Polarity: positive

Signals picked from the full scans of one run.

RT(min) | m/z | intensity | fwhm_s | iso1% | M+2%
4.07 | 772.220 | 2.5e5 | 2 | 97 | -
4.07 | 617.976 | 2.2e5 | 2 | - | -
4.07 | 620.796 | 2.1e5 | 1 | - | -
4.07 | 622.784 | 2.0e5 | 2 | - | -
4.07 | 620.390 | 1.9e5 | 2 | - | -
4.07 | 610.378 | 1.9e5 | 1 | - | -
4.07 | 770.982 | 1.8e5 | 2 | 146 | -
4.07 | 614.769 | 1.8e5 | 2 | - | -
4.07 | 610.574 | 1.7e5 | 2 | - | -
4.07 | 771.738 | 1.5e5 | 2 | - | -
4.08 | 630.388 | 3.1e5 | 2 | - | -
4.08 | 782.490 | 2.6e5 | 2 | - | -
4.08 | 630.589 | 2.5e5 | 2 | - | -
4.08 | 629.399 | 2.5e5 | 2 | - | -
4.08 | 783.227 | 2.4e5 | 2 | 110 | -
4.08 | 630.184 | 2.4e5 | 2 | - | -
4.08 | 626.983 | 2.1e5 | 2 | - | -
4.08 | 626.192 | 2.0e5 | 2 | - | -
4.08 | 619.178 | 1.9e5 | 2 | - | -
4.08 | 627.186 | 1.9e5 | 2 | - | -
4.08 | 625.994 | 1.8e5 | 2 | - | -
4.08 | 629.600 | 1.8e5 | 2 | - | -
4.08 | 623.359 | 1.8e5 | 3 | 42 | -
4.08 | 766.972 | 1.8e5 | 3 | 115 | -
4.08 | 631.185 | 1.7e5 | 1 | - | -
4.08 | 781.988 | 1.6e5 | 2 | 35 | 62
4.08 | 626.783 | 1.6e5 | 2 | - | -
4.08 | 773.719 | 1.5e5 | 2 | - | -
4.08 | 782.742 | 1.5e5 | 2 | - | -
4.08 | 629.196 | 1.3e5 | 2 | - | -
4.08 | 782.239 | 3.1e5 | 2 | - | -
4.08 | 783.476 | 3.0e5 | 2 | 42 | -
4.08 | 639.193 | 2.6e5 | 2 | - | -
4.08 | 631.387 | 2.0e5 | 2 | - | -
4.08 | 635.789 | 2.0e5 | 2 | - | -
4.08 | 638.204 | 1.9e5 | 2 | - | -
4.08 | 639.394 | 1.9e5 | 2 | - | -
4.08 | 638.404 | 1.9e5 | 2 | - | -
4.08 | 635.586 | 1.5e5 | 2 | - | -
4.08 | 635.989 | 1.5e5 | 2 | - | -
4.08 | 793.748 | 1.4e5 | 2 | - | -
4.08 | 788.985 | 1.4e5 | 5 | 68 | -
4.09 | 793.248 | 3.0e5 | 2 | - | -
4.09 | 794.487 | 2.9e5 | 2 | - | -
4.09 | 793.496 | 2.4e5 | 2 | - | -
4.09 | 804.253 | 2.3e5 | 2 | 54 | -
4.09 | 794.234 | 2.2e5 | 2 | 107 | -
4.09 | 638.991 | 2.0e5 | 2 | - | -
4.09 | 627.986 | 1.7e5 | 2 | - | -
4.09 | 648.201 | 1.7e5 | 2 | - | -
4.09 | 639.987 | 1.5e5 | 2 | - | -
4.09 | 795.734 | 1.5e5 | 2 | - | -
4.09 | 792.996 | 1.5e5 | 2 | - | -
4.09 | 634.999 | 1.4e5 | 1 | - | -
4.09 | 647.213 | 1.3e5 | 1 | - | -
4.09 | 805.491 | 3.0e5 | 2 | - | -
4.09 | 804.505 | 2.3e5 | 2 | - | -
4.09 | 648.002 | 2.2e5 | 2 | - | -
4.09 | 805.241 | 2.1e5 | 2 | 100 | -
4.09 | 644.594 | 1.9e5 | 2 | - | -
4.09 | 647.795 | 1.9e5 | 2 | - | -
4.09 | 648.995 | 1.7e5 | 2 | - | -
4.09 | 644.393 | 1.5e5 | 2 | - | -
4.09 | 636.788 | 1.5e5 | 2 | - | -
4.09 | 641.186 | 1.4e5 | 1 | - | -
4.09 | 643.604 | 1.3e5 | 2 | - | -
4.09 | 806.736 | 1.3e5 | 2 | - | -
4.09 | 804.003 | 1.3e5 | 2 | - | -
4.09 | 652.407 | 1.3e5 | 2 | - | -
4.10 | 816.497 | 2.8e5 | 2 | - | -
4.10 | 815.257 | 2.4e5 | 3 | 56 | -
4.10 | 656.803 | 2.2e5 | 2 | - | -
4.10 | 653.400 | 2.2e5 | 2 | - | -
4.10 | 816.250 | 2.0e5 | 2 | - | -
4.10 | 656.604 | 1.8e5 | 2 | 60 | -
4.10 | 538.329 | 1.8e5 | 8 | 41 | -
4.10 | 645.600 | 1.5e5 | 2 | - | -
4.10 | 649.203 | 1.4e5 | 1 | - | -
4.10 | 665.811 | 1.4e5 | 2 | - | -
4.10 | 653.199 | 1.4e5 | 2 | - | -
4.10 | 815.009 | 1.4e5 | 2 | 112 | -
4.10 | 655.814 | 1.3e5 | 2 | - | -
4.10 | 810.999 | 1.3e5 | 3 | 133 | -
4.10 | 827.501 | 2.3e5 | 2 | - | -
4.10 | 547.335 | 1.9e5 | 8 | 55 | 29
4.10 | 826.265 | 1.8e5 | 2 | 51 | -
4.10 | 826.518 | 1.8e5 | 2 | - | -
4.10 | 657.801 | 1.7e5 | 2 | - | -
4.10 | 827.254 | 1.6e5 | 2 | 122 | -
4.10 | 665.410 | 1.6e5 | 3 | - | -
4.10 | 662.206 | 1.5e5 | 2 | - | -
4.11 | 837.522 | 1.6e5 | 2 | - | -
4.11 | 667.387 | 1.6e5 | 3 | 34 | -
4.11 | 838.256 | 1.5e5 | 2 | 119 | -
4.11 | 626.386 | 1.4e5 | 3 | - | -
4.11 | 666.815 | 1.3e5 | 1 | - | -
4.11 | 673.422 | 1.3e5 | 3 | - | -
4.11 | 555.676 | 1.3e5 | 3 | - | -
4.12 | 837.273 | 1.9e5 | 2 | 53 | -
4.12 | 838.508 | 1.8e5 | 2 | - | -
4.12 | 674.416 | 1.6e5 | 2 | - | -
4.12 | 550.005 | 1.4e5 | 3 | 93 | -
4.12 | 674.211 | 1.3e5 | 2 | - | -
4.12 | 265.163 | 2.7e5 | 10 | - | -
4.12 | 560.344 | 2.2e5 | 7 | 23 | -
4.12 | 849.516 | 2.2e5 | 2 | - | -
4.12 | 848.284 | 2.0e5 | 2 | 53 | -
4.12 | 133.085 | 1.9e5 | 10 | - | -
4.12 | 679.415 | 1.9e5 | 11 | - | -
4.12 | 849.261 | 1.8e5 | 2 | 98 | -
4.12 | 199.125 | 1.7e5 | 10 | - | -
4.12 | 309.190 | 1.6e5 | 10 | - | -
4.12 | 564.676 | 1.6e5 | 3 | 90 | -
4.12 | 683.218 | 1.4e5 | 2 | - | -
4.13 | 860.523 | 2.0e5 | 2 | - | -
4.13 | 855.520 | 1.8e5 | 8 | 69 | -
4.13 | 859.536 | 1.6e5 | 2 | - | -
4.13 | 859.288 | 1.5e5 | 2 | - | -
4.13 | 860.274 | 1.3e5 | 2 | 115 | -
4.13 | 287.177 | 1.3e5 | 10 | - | -
4.13 | 243.152 | 2.5e5 | 11 | 25 | -
4.13 | 871.525 | 1.7e5 | 2 | - | -
4.13 | 870.291 | 1.6e5 | 2 | 59 | -
4.13 | 870.543 | 1.5e5 | 2 | - | -
4.13 | 871.277 | 1.4e5 | 2 | - | -
4.13 | 697.426 | 1.3e5 | 3 | - | -
4.14 | 221.138 | 3.1e5 | 10 | 19 | -
4.14 | 591.362 | 2.0e5 | 11 | 47 | 38
4.14 | 582.355 | 2.0e5 | 7 | 40 | -
4.14 | 882.533 | 1.5e5 | 2 | - | -
4.14 | 881.299 | 1.5e5 | 2 | 53 | -
4.14 | 579.355 | 1.3e5 | 3 | 119 | -
4.14 | 709.638 | 1.3e5 | 2 | - | -
4.14 | 893.541 | 1.6e5 | 2 | - | -
4.14 | 892.558 | 1.4e5 | 2 | - | -
4.14 | 892.305 | 1.3e5 | 2 | 77 | -
4.15 | 177.112 | 2.3e5 | 10 | - | -
4.15 | 904.547 | 1.5e5 | 2 | 41 | -
4.15 | 899.545 | 1.4e5 | 6 | 63 | -
4.15 | 903.561 | 1.3e5 | 2 | - | -
4.15 | 599.701 | 1.5e5 | 3 | - | -
4.16 | 608.703 | 1.5e5 | 4 | 99 | -
4.16 | 609.046 | 1.4e5 | 3 | - | -
4.16 | 915.554 | 1.4e5 | 2 | - | -
4.16 | 736.446 | 1.3e5 | 9 | 54 | -
4.16 | 623.717 | 1.9e5 | 3 | 51 | -
4.17 | 626.379 | 1.4e5 | 6 | - | -
4.17 | 635.389 | 1.9e5 | 11 | - | -
4.17 | 638.394 | 1.3e5 | 3 | 64 | -
4.19 | 667.746 | 1.6e5 | 3 | 69 | -
4.51 | 84.959 | 7.2e5 | 1 | - | -
4.51 | 344.878 | 1.7e5 | 1 | - | -
4.83 | 355.263 | 1.5e6 | 2 | 22 | 3
4.83 | 373.273 | 4.6e5 | 2 | 19 | 2
4.83 | 431.275 | 1.8e5 | 2 | 20 | -
4.89 | 274.273 | 3.5e5 | 2 | 14 | 1
5.11 | 491.229 | 1.7e5 | 3 | 18 | 46
5.11 | 215.158 | 1.3e5 | 2 | 10 | -
5.12 | 242.285 | 1.6e5 | 2 | 13 | -
5.16 | 214.252 | 2.2e5 | 2 | 13 | -
5.32 | 174.129 | 1.8e5 | 3 | 10 | -
5.41 | 358.294 | 2.0e5 | 2 | 16 | 2
5.45 | 459.245 | 4.7e5 | 3 | 20 | -
5.52 | 125.987 | 1.3e5 | 99 | 3 | -
5.62 | 337.105 | 1.6e5 | 3 | 15 | 2
5.63 | 468.309 | 2.0e5 | 3 | 18 | 2
5.64 | 357.279 | 1.9e5 | 3 | 19 | -
5.72 | 282.281 | 3.5e5 | 2 | 14 | -
5.74 | 289.143 | 1.8e5 | 3 | 12 | 1
5.76 | 727.226 | 2.0e5 | 3 | 32 | 66
5.80 | 494.325 | 2.2e5 | 3 | 20 | -
5.91 | 520.339 | 1.9e5 | 3 | 21 | 3
5.96 | 482.326 | 8.0e5 | 3 | 17 | 2
6.02 | 520.341 | 2.9e6 | 3 | 25 | 3
6.02 | 542.324 | 5.8e5 | 2 | 19 | -
6.02 | 279.650 | 5.2e5 | 2 | 23 | -
6.02 | 544.338 | 1.6e5 | 3 | 21 | -
6.02 | 520.574 | 1.4e5 | 3 | 19 | -
6.12 | 424.283 | 2.4e5 | 3 | 17 | 2
6.15 | 279.236 | 1.5e5 | 4 | 16 | -
6.17 | 496.344 | 3.9e6 | 3 | 37 | 4
6.17 | 518.322 | 1.5e6 | 3 | 21 | 4
6.17 | 267.651 | 7.3e5 | 3 | 20 | -
6.17 | 496.567 | 2.8e5 | 3 | 21 | -
6.17 | 515.317 | 2.0e5 | 2 | 50 | -
6.17 | 580.292 | 1.5e5 | 3 | 24 | 4
6.27 | 313.239 | 1.7e5 | 2 | 14 | 2
6.28 | 454.295 | 5.9e5 | 2 | 16 | 2
6.28 | 708.487 | 1.4e5 | 3 | 31 | 7
6.29 | 664.462 | 1.3e5 | 3 | 30 | 6
6.29 | 496.348 | 8.4e6 | 2 | - | -
6.29 | 580.292 | 2.2e5 | 6 | 20 | 4
6.29 | 534.296 | 1.5e5 | 5 | - | -
6.30 | 497.349 | 5.8e6 | 5 | - | -
6.30 | 267.651 | 2.0e6 | 5 | 5 | 1
6.31 | 496.567 | 2.7e6 | 4 | 17 | -
6.31 | 599.444 | 2.2e6 | 3 | 24 | 3
6.31 | 497.963 | 3.5e5 | 3 | - | -
6.32 | 991.670 | 4.9e6 | 3 | 72 | 23
6.32 | 518.326 | 2.7e6 | 5 | 20 | 2
6.32 | 515.317 | 2.7e6 | 4 | 53 | -
6.32 | 498.347 | 1.7e6 | 3 | 15 | -
6.32 | 762.981 | 1.6e6 | 3 | 75 | -
6.32 | 478.330 | 7.4e5 | 3 | 19 | 3
6.32 | 496.854 | 7.2e5 | 3 | - | -
6.32 | 497.860 | 4.6e5 | 4 | - | -
6.32 | 497.749 | 4.0e5 | 3 | - | -
6.32 | 991.989 | 3.5e5 | 2 | 28 | 16
6.32 | 498.114 | 1.8e5 | 3 | - | -
6.32 | 459.250 | 1.6e5 | 4 | 17 | 3
6.32 | 496.973 | 1.4e5 | 4 | - | -
6.32 | 754.991 | 1.3e5 | 3 | 95 | -
6.32 | 992.112 | 1.3e5 | 2 | - | -
6.32 | 507.327 | 2.7e5 | 4 | 61 | -
6.33 | 268.154 | 4.5e5 | 5 | - | -
6.34 | 496.347 | 7.2e6 | 3 | - | -
6.35 | 576.409 | 2.5e5 | 3 | 23 | 4
6.35 | 522.359 | 6.6e5 | 3 | 18 | -
6.36 | 532.387 | 3.1e5 | 3 | 21 | -
6.37 | 488.360 | 2.3e5 | 3 | 20 | 3
6.37 | 493.317 | 1.4e5 | 3 | 21 | 3
6.37 | 399.253 | 1.3e5 | 3 | - | -
6.38 | 449.289 | 1.5e5 | 3 | 26 | 4
6.38 | 405.265 | 1.4e5 | 3 | 17 | 2
6.45 | 480.311 | 4.5e5 | 2 | 17 | -
6.45 | 544.337 | 1.6e6 | 4 | 20 | 2
6.46 | 280.660 | 6.0e5 | 4 | 24 | -
6.47 | 541.329 | 1.3e5 | 3 | 52 | -
6.47 | 522.361 | 6.4e6 | 4 | - | -
6.47 | 523.361 | 3.7e6 | 3 | 14 | 2
6.47 | 522.589 | 7.7e5 | 3 | 16 | -
6.47 | 499.302 | 4.0e5 | 3 | 42 | -
6.47 | 522.771 | 2.4e5 | 3 | 41 | -
6.47 | 522.884 | 1.8e5 | 3 | - | -
6.48 | 504.344 | 1.9e5 | 4 | 19 | -
6.48 | 438.303 | 5.6e6 | 4 | 41 | 5
6.48 | 482.362 | 2.2e6 | 3 | 18 | 2
6.48 | 460.281 | 5.9e5 | 4 | 15 | -
6.48 | 438.511 | 5.2e5 | 4 | 22 | -
6.48 | 238.630 | 2.7e5 | 3 | 19 | -
6.48 | 457.274 | 2.3e5 | 3 | 43 | -
6.48 | 433.206 | 2.1e5 | 3 | 15 | -
6.48 | 438.680 | 2.0e5 | 4 | - | -
6.48 | 476.247 | 1.6e5 | 4 | 14 | -
6.48 | 266.287 | 1.5e5 | 3 | 15 | -
6.48 | 438.786 | 1.4e5 | 3 | - | -
6.50 | 480.346 | 3.8e6 | 2 | 23 | -
6.50 | 480.569 | 1.9e5 | 3 | 18 | -
6.51 | 214.919 | 8.7e5 | 2 | - | -
6.51 | 84.959 | 7.2e5 | 1 | - | -
6.52 | 502.328 | 3.6e5 | 3 | 18 | -
6.56 | 383.206 | 2.3e5 | 3 | 15 | 2
6.59 | 510.355 | 3.7e5 | 5 | 21 | 2
6.62 | 464.315 | 1.4e6 | 4 | 17 | 4
6.63 | 508.378 | 1.1e6 | 3 | 19 | -
6.63 | 530.359 | 1.7e5 | 3 | 20 | -
6.64 | 548.374 | 4.0e5 | 3 | 23 | 3
6.68 | 510.354 | 1.7e6 | 3 | 18 | 2
6.68 | 274.656 | 1.6e5 | 3 | 23 | -
6.68 | 532.340 | 2.8e5 | 3 | 20 | 3
6.71 | 327.250 | 2.2e5 | 3 | 14 | 2
6.72 | 464.315 | 1.8e6 | 4 | 17 | 3
6.73 | 452.313 | 4.2e5 | 4 | 18 | 3
6.85 | 452.313 | 6.9e5 | 3 | 19 | 3
6.91 | 524.372 | 1.4e6 | 3 | 18 | 2
6.91 | 546.353 | 3.6e5 | 3 | 19 | 3
7.00 | 425.215 | 2.1e5 | 2 | - | -
7.01 | 214.919 | 8.1e5 | 1 | - | -
7.01 | 84.959 | 6.4e5 | 1 | - | -
7.03 | 482.326 | 2.4e6 | 3 | 18 | 2
7.03 | 504.307 | 2.4e5 | 3 | 19 | -
7.03 | 464.315 | 1.7e5 | 3 | 19 | 3
7.04 | 522.322 | 1.3e5 | 3 | 50 | -
7.06 | 525.376 | 3.7e6 | 4 | 23 | 3
7.06 | 524.602 | 1.2e6 | 3 | 17 | -
7.06 | 281.666 | 9.0e5 | 3 | - | -
7.06 | 543.344 | 6.0e5 | 3 | 51 | -
7.06 | 627.470 | 3.3e5 | 2 | 25 | 3
7.06 | 524.901 | 3.0e5 | 3 | - | -
7.06 | 525.897 | 2.3e5 | 3 | - | -
7.06 | 282.164 | 2.1e5 | 4 | - | -
7.06 | 525.793 | 2.0e5 | 3 | - | -
7.06 | 506.360 | 1.8e5 | 3 | 23 | 3
7.06 | 526.042 | 1.6e5 | 3 | - | -
7.06 | 805.025 | 1.5e5 | 3 | 85 | -
7.06 | 524.782 | 3.5e5 | 4 | - | -
7.07 | 524.376 | 5.8e6 | 5 | - | -
7.07 | 546.353 | 2.6e6 | 5 | 25 | 3
7.07 | 562.326 | 1.6e5 | 5 | 24 | 9
7.15 | 550.388 | 6.4e5 | 3 | 21 | 3
7.20 | 341.178 | 1.4e5 | 2 | 16 | -
7.21 | 303.231 | 8.2e5 | 3 | 16 | 1
7.23 | 466.332 | 5.0e6 | 4 | 39 | 5
7.23 | 488.312 | 8.2e5 | 3 | 16 | 3
7.23 | 466.549 | 4.1e5 | 3 | 18 | -
7.23 | 466.721 | 1.6e5 | 3 | - | -
7.23 | 252.643 | 1.4e5 | 3 | 25 | -
7.25 | 508.378 | 1.1e6 | 3 | 19 | -
7.25 | 530.359 | 2.0e5 | 3 | 20 | -
7.25 | 510.391 | 5.4e5 | 3 | 19 | 2
7.25 | 532.377 | 1.6e5 | 3 | 20 | -
7.32 | 492.345 | 2.8e5 | 3 | 19 | 3
7.42 | 492.345 | 2.8e5 | 3 | 18 | 4
7.46 | 782.565 | 5.7e5 | 3 | 34 | -
7.46 | 367.194 | 3.1e5 | 3 | 17 | 2
7.46 | 311.236 | 2.9e5 | 3 | 18 | 2
7.46 | 373.210 | 2.1e5 | 3 | 16 | 2
7.46 | 385.167 | 1.6e5 | 3 | 20 | 33
7.46 | 780.551 | 1.4e5 | 3 | 37 | -
7.47 | 329.249 | 3.2e6 | 3 | 25 | 2
7.47 | 725.554 | 3.8e5 | 3 | 31 | 13
7.47 | 808.582 | 1.8e5 | 3 | 36 | -
7.51 | 84.959 | 6.5e5 | 1 | - | -
7.55 | 742.501 | 5.2e5 | 1 | 34 | 6
7.56 | 714.468 | 6.8e5 | 2 | 39 | 7
7.56 | 473.193 | 6.5e5 | 2 | 18 | 3
7.57 | 735.398 | 7.6e5 | 3 | 34 | 11
7.57 | 307.127 | 1.7e5 | 2 | 12 | -
7.57 | 719.803 | 1.7e5 | 3 | - | -
7.57 | 719.696 | 4.5e5 | 3 | 23 | 4
7.57 | 719.910 | 1.5e5 | 3 | 28 | -
7.57 | 741.403 | 1.3e5 | 2 | - | -
7.58 | 719.426 | 6.6e6 | 3 | 58 | 12
7.58 | 717.409 | 1.2e6 | 2 | 32 | -
7.58 | 343.196 | 1.8e5 | 4 | 16 | 2
7.59 | 305.250 | 5.8e6 | 3 | 25 | 2
7.59 | 287.239 | 8.2e5 | 3 | - | -
7.59 | 269.227 | 2.9e5 | 3 | 18 | -
7.59 | 361.165 | 2.0e5 | 4 | 20 | 33
7.59 | 305.566 | 1.5e5 | 3 | - | -
7.59 | 288.239 | 1.3e5 | 3 | 10 | -
7.59 | 782.565 | 1.1e6 | 3 | 35 | -
7.59 | 725.554 | 7.1e5 | 3 | 32 | 14
7.59 | 808.582 | 3.9e5 | 3 | 32 | -
7.59 | 349.211 | 2.1e5 | 4 | 15 | 2
7.60 | 780.551 | 2.8e5 | 3 | 37 | -
7.60 | 810.596 | 1.9e5 | 4 | - | -
7.61 | 703.576 | 4.9e5 | 11 | 31 | -
7.66 | 331.262 | 3.9e5 | 2 | 17 | 2
7.69 | 263.237 | 1.4e6 | 3 | 14 | 1
7.69 | 245.227 | 3.4e5 | 3 | 15 | 3
7.69 | 349.272 | 1.7e5 | 3 | 19 | 2
7.69 | 758.567 | 1.6e5 | 11 | 31 | -
7.69 | 725.554 | 1.3e6 | 4 | 31 | 14
7.69 | 760.586 | 6.6e5 | 11 | 33 | 5
7.69 | 780.551 | 4.8e5 | 4 | 36 | -
7.69 | 810.596 | 2.8e5 | 4 | 29 | 9
7.69 | 337.169 | 1.9e5 | 5 | 19 | 35
7.69 | 786.600 | 1.9e5 | 11 | 35 | -
7.69 | 806.564 | 1.7e5 | 4 | 35 | -
7.69 | 756.550 | 1.5e5 | 4 | 30 | -
7.69 | 832.578 | 1.4e5 | 4 | 38 | -
7.70 | 782.565 | 1.9e6 | 4 | 36 | 11
7.70 | 808.582 | 6.6e5 | 3 | 35 | -
7.73 | 485.359 | 1.3e5 | 3 | 21 | 3
7.85 | 307.264 | 3.0e5 | 3 | 16 | 2
7.98 | 494.362 | 3.5e5 | 4 | 21 | 3
8.02 | 520.377 | 1.8e5 | 4 | 21 | 4
8.14 | 697.524 | 1.5e5 | 3 | 30 | 5
8.15 | 782.565 | 2.4e6 | 3 | 40 | 11
8.15 | 725.554 | 1.3e6 | 3 | 29 | 19
8.15 | 808.582 | 9.8e5 | 3 | 36 | -
8.15 | 780.551 | 7.0e5 | 3 | 35 | -
8.15 | 810.596 | 3.1e5 | 3 | 27 | -
8.15 | 756.551 | 2.7e5 | 3 | 29 | -
8.15 | 806.565 | 2.2e5 | 3 | 37 | -
8.15 | 832.581 | 1.8e5 | 3 | 36 | 29
8.15 | 752.521 | 1.5e5 | 3 | 31 | -
8.15 | 754.535 | 1.3e5 | 3 | 28 | -
8.23 | 196.170 | 2.2e5 | 85 | - | -
8.59 | 413.266 | 5.5e5 | 3 | 19 | 2
8.76 | 338.342 | 1.7e5 | 3 | 19 | 2
9.55 | 553.390 | 1.3e5 | 3 | 27 | 7
10.52 | 124.088 | 3.9e5 | 6 | - | -
10.58 | 144.984 | 1.9e6 | 2 | 3 | 45
10.58 | 103.956 | 1.1e6 | 2 | 1 | 43
10.59 | 725.553 | 4.5e5 | 1 | 33 | 22
10.59 | 850.555 | 4.4e5 | 1 | 35 | 8
10.59 | 876.569 | 1.9e5 | 1 | 35 | -
10.60 | 782.565 | 2.3e6 | 2 | 36 | 20
10.60 | 808.582 | 1.3e6 | 1 | 33 | -
10.60 | 780.551 | 7.2e5 | 2 | 35 | -
10.60 | 756.551 | 4.2e5 | 1 | 26 | -
10.60 | 754.537 | 3.8e5 | 2 | 35 | -
10.60 | 806.564 | 1.8e5 | 2 | 36 | -
10.60 | 766.569 | 1.4e5 | 2 | - | -
10.60 | 832.578 | 1.4e5 | 2 | 37 | -
10.60 | 798.541 | 1.4e5 | 1 | 32 | -
10.60 | 810.596 | 6.8e5 | 2 | 28 | 29
10.60 | 214.918 | 3.0e5 | 2 | 4 | -
10.60 | 768.569 | 1.7e5 | 2 | 20 | -
10.61 | 760.586 | 5.0e6 | 2 | 32 | 6
10.61 | 786.600 | 2.2e6 | 2 | 36 | 30
10.61 | 758.567 | 1.5e6 | 2 | 34 | -
10.61 | 734.566 | 7.6e5 | 2 | 29 | -
10.61 | 732.555 | 7.3e5 | 2 | 33 | -
10.61 | 703.573 | 6.6e5 | 2 | 33 | -
10.61 | 399.769 | 2.8e5 | 2 | 44 | -
10.61 | 744.586 | 2.8e5 | 2 | 38 | 76
10.61 | 478.330 | 2.2e5 | 2 | 24 | 4
